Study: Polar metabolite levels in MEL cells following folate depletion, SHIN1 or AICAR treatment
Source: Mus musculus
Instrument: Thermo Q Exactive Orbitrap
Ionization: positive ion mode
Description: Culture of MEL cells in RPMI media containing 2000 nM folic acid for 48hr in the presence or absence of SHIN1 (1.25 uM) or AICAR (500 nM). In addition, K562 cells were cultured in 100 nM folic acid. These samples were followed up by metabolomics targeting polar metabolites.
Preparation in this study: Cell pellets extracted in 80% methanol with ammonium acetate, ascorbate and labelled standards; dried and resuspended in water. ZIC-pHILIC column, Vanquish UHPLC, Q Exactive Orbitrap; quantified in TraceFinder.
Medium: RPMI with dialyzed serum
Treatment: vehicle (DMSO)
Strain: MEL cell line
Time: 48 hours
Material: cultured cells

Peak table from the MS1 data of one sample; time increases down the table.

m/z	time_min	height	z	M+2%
392.136	3.42	2.5e5	-	-
188.019	3.42	2.4e5	-	-
325.971	3.42	2.2e5	-	-
435.055	3.43	1.3e6	1	-
278.076	3.43	4.4e5	-	-
266.114	3.43	3.2e5	-	-
412.162	3.43	2.4e5	-	-
588.139	3.45	2.0e6	-	-
255.034	3.45	1.8e6	-	-
587.142	3.45	1.3e6	-	-
373.055	3.45	8.5e5	-	-
354.156	3.45	7.5e5	-	-
236.998	3.45	6.8e5	-	-
219.068	3.45	6.8e5	-	-
352.121	3.45	6.6e5	-	-
482.172	3.45	6.5e5	-	-
329.134	3.45	5.9e5	-	-
283.093	3.45	5.7e5	-	-
311.104	3.45	5.2e5	-	-
289.122	3.45	4.4e5	-	-
254.038	3.45	4.3e5	-	-
325.149	3.45	3.8e5	-	-
345.079	3.45	3.6e5	-	-
378.084	3.45	3.5e5	-	-
274.065	3.45	3.2e5	-	-
253.128	3.45	3.0e5	-	-
272.076	3.45	3.0e5	-	-
284.233	3.45	2.7e5	-	-
732.588	3.45	2.3e5	-	-
340.124	3.45	8.8e5	-	-
293.103	3.45	6.3e5	-	-
276.020	3.45	4.2e5	-	-
205.082	3.47	1.3e6	-	-
428.107	3.47	7.8e5	-	-
129.036	3.47	6.4e5	-	-
274.057	3.47	4.9e5	-	-
273.064	3.47	4.6e5	-	-
159.046	3.47	3.5e5	-	-
220.093	3.47	3.1e5	-	-
451.007	3.47	3.0e5	-	-
177.087	3.47	2.9e5	-	-
303.071	3.47	2.8e5	-	-
177.040	3.47	2.5e5	-	-
290.093	3.49	1.9e6	-	-
168.087	3.49	1.8e6	-	-
185.100	3.49	1.4e6	-	-
439.173	3.49	1.4e6	1	-
244.093	3.49	1.4e6	-	-
377.136	3.49	1.3e6	1	-
414.105	3.49	1.2e6	-	-
137.071	3.49	1.2e6	-	-
330.084	3.49	1.2e6	-	-
121.076	3.49	1.1e6	-	-
249.078	3.49	1.0e6	-	-
276.077	3.49	9.6e5	-	-
387.071	3.49	8.3e5	-	-
139.087	3.49	7.9e5	-	-
221.077	3.49	7.2e5	-	-
172.024	3.49	6.9e5	-	-
231.067	3.49	6.9e5	-	-
147.077	3.49	6.7e5	-	-
396.130	3.49	6.1e5	-	-
412.126	3.49	5.8e5	-	-
253.067	3.49	5.8e5	-	-
404.103	3.49	5.5e5	-	-
177.057	3.49	4.7e5	-	-
225.049	3.49	4.6e5	-	-
447.105	3.49	4.5e5	-	-
128.034	3.49	4.4e5	-	-
540.155	3.49	4.1e5	-	-
526.139	3.49	4.1e5	-	-
365.089	3.49	4.0e5	-	-
141.036	3.49	3.9e5	-	-
201.057	3.49	3.6e5	-	-
432.095	3.49	3.6e5	-	-
438.177	3.49	3.3e5	-	-
427.137	3.49	3.3e5	-	-
323.082	3.49	3.3e5	-	-
413.110	3.49	3.3e5	-	-
109.076	3.49	3.2e5	-	-
372.059	3.49	3.1e5	-	-
144.029	3.49	3.1e5	-	-
353.160	3.49	3.0e5	-	-
410.110	3.49	2.9e5	-	-
124.040	3.49	2.8e5	-	-
396.095	3.49	2.8e5	-	-
366.119	3.49	2.7e5	-	-
274.104	3.49	2.7e5	-	-
489.119	3.49	2.7e5	-	-
115.039	3.49	2.6e5	-	-
389.029	3.49	2.6e5	-	-
284.097	3.49	2.6e5	-	-
81.530	3.49	2.6e5	-	-
285.125	3.49	2.5e5	-	-
233.077	3.49	2.5e5	-	-
270.155	3.49	2.5e5	-	-
334.077	3.50	6.6e5	1	-
501.170	3.52	1.8e6	1	-
185.083	3.52	1.5e6	-	-
113.066	3.52	1.1e6	-	-
